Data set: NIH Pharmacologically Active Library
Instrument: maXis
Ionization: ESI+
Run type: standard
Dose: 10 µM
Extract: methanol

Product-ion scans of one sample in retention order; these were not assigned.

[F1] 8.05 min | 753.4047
peak 94.0656 I=215
peak 439.1957 I=119
peak 441.2063 I=159
peak 524.4435 I=119
peak 551.3448 I=114
peak 608.3839 I=126
peak 615.0517 I=119
peak 647.4147 I=263
peak 662.4034 I=121
peak 667.1555 I=114
peak 685.4320 I=999
peak 686.3159 I=116
peak 686.4330 I=797
peak 687.4456 I=283
peak 712.3607 I=116
peak 720.3637 I=116
peak 722.3882 I=159
peak 750.5046 I=167

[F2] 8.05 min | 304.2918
peak 91.0561 I=816
peak 92.0569 I=583
peak 148.1617 I=699
peak 162.0978 I=599
peak 212.2368 I=933
peak 213.2537 I=999
peak 229.0662 I=416
peak 236.0227 I=649
peak 259.1447 I=450
peak 272.1983 I=133
peak 287.1388 I=699
peak 289.1287 I=300
peak 302.2534 I=699

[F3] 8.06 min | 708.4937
peak 123.1184 I=232
peak 383.1432 I=244
peak 439.1995 I=556
peak 443.2656 I=260
peak 479.2429 I=184
peak 495.2670 I=999
peak 496.2625 I=348
peak 505.3401 I=188
peak 551.3306 I=448
peak 552.3204 I=252
peak 574.5587 I=188
peak 576.8941 I=204
peak 608.3926 I=396
peak 633.3759 I=196
peak 647.4172 I=272
peak 692.4113 I=216
peak 705.4305 I=304
peak 705.5060 I=308

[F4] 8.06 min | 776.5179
peak 108.0806 I=183
peak 109.0769 I=185
peak 114.0907 I=247
peak 231.1101 I=166
peak 433.6720 I=145
peak 439.2011 I=999
peak 474.3016 I=172
peak 479.7354 I=169
peak 495.2625 I=768
peak 496.2623 I=295
peak 551.3284 I=677
peak 552.3419 I=210
peak 607.3870 I=338
peak 608.3836 I=180
peak 608.4145 I=196
peak 609.3983 I=172
peak 663.4524 I=365
peak 664.4504 I=239

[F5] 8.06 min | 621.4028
peak 122.0980 I=613
peak 124.0788 I=546
peak 163.9861 I=759
peak 201.1728 I=493
peak 283.2632 I=560
peak 312.2978 I=493
peak 318.1178 I=520
peak 399.1516 I=506
peak 427.4107 I=480
peak 429.2809 I=786
peak 435.0239 I=653
peak 511.2589 I=546
peak 573.3666 I=506
peak 581.3486 I=520
peak 606.0174 I=546
peak 617.6508 I=546
peak 619.0713 I=653
peak 619.4148 I=999

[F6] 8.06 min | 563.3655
peak 46.0061 I=621
peak 170.9349 I=463
peak 219.2243 I=500
peak 220.1654 I=463
peak 241.1846 I=390
peak 253.1718 I=426
peak 273.1613 I=426
peak 290.8302 I=390
peak 339.2131 I=402
peak 353.1814 I=597
peak 420.3625 I=414
peak 455.2592 I=536
peak 525.4879 I=694
peak 526.5560 I=511
peak 540.7171 I=390
peak 545.4669 I=536
peak 561.3678 I=999
peak 561.4050 I=694

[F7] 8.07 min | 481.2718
peak 132.0907 I=856
peak 167.1208 I=836
peak 219.2097 I=815
peak 240.1411 I=856
peak 242.1068 I=734
peak 283.7124 I=754
peak 286.7344 I=917
peak 301.1957 I=591
peak 302.2640 I=815
peak 313.2978 I=836
peak 335.1091 I=877
peak 352.7068 I=897
peak 416.1457 I=999
peak 417.8080 I=795
peak 422.3811 I=693
peak 450.3001 I=550
peak 479.2809 I=815
peak 479.4175 I=530

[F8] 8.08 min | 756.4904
peak 94.0654 I=932
peak 94.0824 I=131
peak 95.0673 I=263
peak 503.3374 I=140
peak 509.6763 I=131
peak 533.0067 I=196
peak 555.1837 I=143
peak 607.4075 I=202
peak 647.4315 I=155
peak 648.4261 I=202
peak 685.4329 I=999
peak 686.4344 I=683
peak 687.4334 I=178
peak 688.4224 I=169
peak 690.9512 I=137
peak 691.4142 I=228
peak 691.9119 I=348
peak 692.3978 I=251

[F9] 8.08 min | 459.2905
peak 95.0466 I=106
peak 112.1254 I=108
peak 119.0852 I=97
peak 121.0951 I=97
peak 159.0237 I=106
peak 208.1344 I=121
peak 212.0609 I=106
peak 235.0527 I=999
peak 236.0556 I=167
peak 291.1129 I=808
peak 293.1226 I=176
peak 347.1774 I=253
peak 347.3260 I=136
peak 349.1750 I=101
peak 364.3062 I=101
peak 401.1666 I=121
peak 456.4026 I=95
peak 457.3463 I=119

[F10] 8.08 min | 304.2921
peak 63.0233 I=440
peak 70.9785 I=420
peak 91.0540 I=999
peak 92.0551 I=480
peak 121.1017 I=320
peak 146.0736 I=539
peak 151.0907 I=300
peak 167.9710 I=450
peak 195.1491 I=210
peak 198.1103 I=380
peak 206.1950 I=420
peak 212.2327 I=969
peak 230.1944 I=330
peak 258.2037 I=240
peak 263.0234 I=220
peak 302.2820 I=470

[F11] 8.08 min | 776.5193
peak 73.0408 I=135
peak 114.0901 I=175
peak 115.0293 I=115
peak 286.1752 I=117
peak 337.2330 I=113
peak 385.1523 I=113
peak 439.1955 I=338
peak 440.2093 I=218
peak 441.2191 I=115
peak 495.2651 I=999
peak 496.2646 I=349
peak 551.3276 I=507
peak 552.3311 I=250
peak 607.3936 I=556
peak 608.3918 I=253
peak 609.3846 I=161
peak 663.4471 I=280
peak 774.1920 I=129

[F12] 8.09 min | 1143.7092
peak 162.0143 I=52
peak 315.9668 I=54
peak 374.2196 I=75
peak 424.3099 I=48
peak 481.2815 I=388
peak 482.2924 I=90
peak 483.2863 I=68
peak 484.3670 I=70
peak 485.3730 I=61
peak 551.3294 I=77
peak 592.8121 I=48
peak 607.3948 I=51
peak 608.3906 I=54
peak 685.4307 I=999
peak 685.6374 I=50
peak 686.4325 I=423
peak 687.4437 I=178
peak 696.4031 I=48

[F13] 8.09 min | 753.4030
peak 94.0662 I=196
peak 168.8932 I=97
peak 176.7952 I=110
peak 301.1819 I=108
peak 347.1295 I=102
peak 495.2721 I=105
peak 647.4092 I=115
peak 648.4230 I=128
peak 685.4345 I=999
peak 686.4373 I=380
peak 687.4590 I=128
peak 692.4084 I=146
peak 692.9094 I=200
peak 693.4124 I=97
peak 703.4170 I=88
peak 711.3823 I=108
peak 720.3985 I=130
peak 722.3780 I=88

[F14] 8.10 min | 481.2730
peak 116.0518 I=967
peak 135.1249 I=677
peak 147.1219 I=742
peak 149.1134 I=629
peak 150.9341 I=774
peak 151.1494 I=725
peak 160.1072 I=758
peak 176.1157 I=516
peak 193.0417 I=725
peak 194.2049 I=532
peak 262.2524 I=548
peak 270.1891 I=580
peak 317.1237 I=742
peak 335.1091 I=999
peak 363.1938 I=693
peak 411.3965 I=596
peak 421.2283 I=919
peak 442.3151 I=580

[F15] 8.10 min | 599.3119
peak 117.0942 I=773
peak 121.0995 I=773
peak 144.0838 I=829
peak 151.1494 I=773
peak 208.1086 I=773
peak 226.0489 I=867
peak 226.9535 I=754
peak 254.1483 I=754
peak 340.3580 I=905
peak 353.1779 I=980
peak 425.4258 I=792
peak 428.0325 I=848
peak 528.4763 I=811
peak 529.3323 I=886
peak 560.3496 I=999
peak 585.6567 I=980
peak 595.4901 I=773
peak 596.3872 I=811

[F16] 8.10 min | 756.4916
peak 94.0661 I=220
peak 95.0563 I=129
peak 305.1777 I=117
peak 480.3331 I=117
peak 611.8920 I=117
peak 642.3592 I=122
peak 647.4221 I=254
peak 648.4332 I=276
peak 663.4543 I=137
peak 685.4304 I=999
peak 686.4340 I=608
peak 686.5060 I=122
peak 687.4319 I=160
peak 691.3802 I=127
peak 691.9091 I=283
peak 720.3903 I=134
peak 752.9844 I=125
peak 753.2849 I=141

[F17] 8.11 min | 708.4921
peak 221.1116 I=155
peak 383.1328 I=351
peak 439.1973 I=481
peak 440.2060 I=181
peak 495.2622 I=999
peak 496.2744 I=391
peak 505.3538 I=158
peak 551.3234 I=345
peak 607.3883 I=265
peak 608.3811 I=202
peak 647.4216 I=196
peak 663.4495 I=227
peak 669.4610 I=297
peak 688.4717 I=187
peak 704.3410 I=176
peak 705.4631 I=225
peak 705.5003 I=265
peak 706.4908 I=204

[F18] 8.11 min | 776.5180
peak 114.0897 I=343
peak 219.1714 I=241
peak 347.2184 I=198
peak 383.1315 I=263
peak 439.1970 I=458
peak 439.2033 I=351
peak 440.2048 I=184
peak 444.2967 I=258
peak 495.2663 I=999
peak 496.2641 I=478
peak 551.3223 I=381
peak 552.3389 I=247
peak 604.3383 I=156
peak 607.3812 I=994
peak 608.3918 I=327
peak 609.4020 I=159
peak 663.4520 I=390
peak 774.7679 I=154

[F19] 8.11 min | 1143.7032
peak 111.1181 I=320
peak 116.0541 I=282
peak 211.0303 I=384
peak 430.1228 I=295
peak 477.3888 I=275
peak 479.3391 I=275
peak 480.4674 I=320
peak 481.3519 I=333
peak 482.4548 I=403
peak 483.3640 I=583
peak 486.3821 I=301
peak 487.4101 I=448
peak 551.3361 I=314
peak 565.3597 I=295
peak 685.4307 I=999
peak 686.4921 I=359
peak 687.4555 I=282
peak 839.6276 I=307

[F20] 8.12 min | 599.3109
peak 123.1184 I=391
peak 133.0964 I=325
peak 136.1192 I=333
peak 156.9869 I=308
peak 187.1461 I=425
peak 210.1260 I=341
peak 271.1680 I=525
peak 339.2020 I=291
peak 413.4171 I=291
peak 426.5140 I=450
peak 466.9310 I=325
peak 486.4196 I=333
peak 543.8826 I=291
peak 550.6527 I=316
peak 558.4002 I=416
peak 596.3898 I=533
peak 597.4039 I=333
peak 597.5026 I=999

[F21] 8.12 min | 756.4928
peak 94.0461 I=135
peak 94.0657 I=999
peak 95.0657 I=135
peak 157.1166 I=153
peak 207.0789 I=132
peak 343.8956 I=138
peak 538.6870 I=138
peak 607.3780 I=144
peak 647.4232 I=168
peak 649.4078 I=138
peak 663.4844 I=126
peak 685.4346 I=777
peak 686.4338 I=546
peak 687.4351 I=288
peak 688.4662 I=291
peak 692.4175 I=204
peak 693.9359 I=153
peak 725.7889 I=126

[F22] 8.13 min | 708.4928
peak 117.0863 I=250
peak 153.0812 I=199
peak 439.1974 I=486
peak 440.2068 I=304
peak 495.2677 I=999
peak 496.2673 I=348
peak 497.2645 I=348
peak 551.3264 I=797
peak 552.3273 I=307
peak 591.3808 I=182
peak 607.3825 I=294
peak 608.3998 I=243
peak 647.4109 I=304
peak 648.4066 I=182
peak 663.4396 I=236
peak 664.4573 I=223
peak 665.4649 I=199
peak 669.4904 I=206

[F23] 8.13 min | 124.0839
peak 89.0361 I=533
peak 103.9568 I=433
peak 106.0630 I=855
peak 107.0714 I=999
peak 108.0883 I=721
peak 122.0943 I=488

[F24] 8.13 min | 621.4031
peak 147.1182 I=174
peak 148.9137 I=171
peak 187.9457 I=178
peak 240.9682 I=167
peak 311.3031 I=156
peak 344.8892 I=199
peak 440.2367 I=164
peak 568.3730 I=167
peak 572.4279 I=153
peak 577.3528 I=210
peak 577.4581 I=160
peak 579.3153 I=160
peak 596.3884 I=195
peak 597.8962 I=156
peak 601.3322 I=174
peak 618.4720 I=156
peak 619.4019 I=409
peak 621.4083 I=999

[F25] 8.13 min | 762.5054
peak 100.0714 I=357
peak 219.1741 I=435
peak 322.7029 I=428
peak 328.0703 I=350
peak 329.3044 I=364
peak 366.0934 I=350
peak 383.1318 I=571
peak 439.2036 I=757
peak 440.2002 I=421
peak 495.2630 I=999
peak 496.2724 I=642
peak 551.3162 I=885
peak 552.3321 I=578
peak 607.3813 I=400
peak 663.4631 I=820
peak 701.4380 I=335
peak 758.5046 I=500
peak 759.4861 I=342

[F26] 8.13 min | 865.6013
peak 72.8877 I=500
peak 95.0679 I=510
peak 155.0279 I=593
peak 172.0869 I=510
peak 198.1297 I=677
peak 199.1236 I=770
peak 200.1145 I=614
peak 201.0730 I=780
peak 202.1817 I=520
peak 204.1734 I=541
peak 205.1270 I=510
peak 205.1671 I=999
peak 206.1462 I=531
peak 375.1862 I=520
peak 583.8273 I=510
peak 591.3682 I=541
peak 824.5786 I=593
peak 862.5615 I=645

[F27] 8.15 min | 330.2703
peak 174.1008 I=92
peak 174.1323 I=94
peak 202.1253 I=96
peak 211.8232 I=100
peak 228.7711 I=92
peak 230.1536 I=293
peak 231.1601 I=134
peak 244.1669 I=140
peak 245.1837 I=149
peak 272.2039 I=94
peak 284.2121 I=104
peak 287.2244 I=92
peak 298.7724 I=100
peak 300.2272 I=256
peak 300.2636 I=132
peak 301.2288 I=136
peak 314.2464 I=999
peak 315.2524 I=826

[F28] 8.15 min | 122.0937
peak 56.8942 I=391
peak 93.0622 I=374
peak 106.0643 I=443
peak 106.9862 I=78
peak 107.0708 I=999
peak 107.0912 I=365
peak 107.8567 I=174
peak 120.0809 I=348

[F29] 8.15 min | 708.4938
peak 220.2511 I=162
peak 238.9089 I=172
peak 279.1479 I=181
peak 383.1429 I=242
peak 384.1461 I=223
peak 439.2025 I=719
peak 440.2013 I=178
peak 495.2632 I=999
peak 496.2753 I=328
peak 497.2733 I=248
peak 551.3228 I=604
peak 552.3331 I=477
peak 607.3892 I=744
peak 608.3899 I=290
peak 663.4587 I=220
peak 671.4604 I=178
peak 687.4738 I=207
peak 705.4733 I=213

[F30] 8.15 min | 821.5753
peak 61.0542 I=148
peak 109.0257 I=130
peak 148.0600 I=148
peak 148.8603 I=138
peak 157.0863 I=183
peak 158.0966 I=755
peak 161.1077 I=607
peak 162.1265 I=196
peak 164.1117 I=132
peak 164.1467 I=164
peak 413.9842 I=130
peak 533.3282 I=130
peak 552.3217 I=130
peak 685.4305 I=999
peak 686.4410 I=376
peak 687.4371 I=122
peak 751.7339 I=151
peak 819.5363 I=156
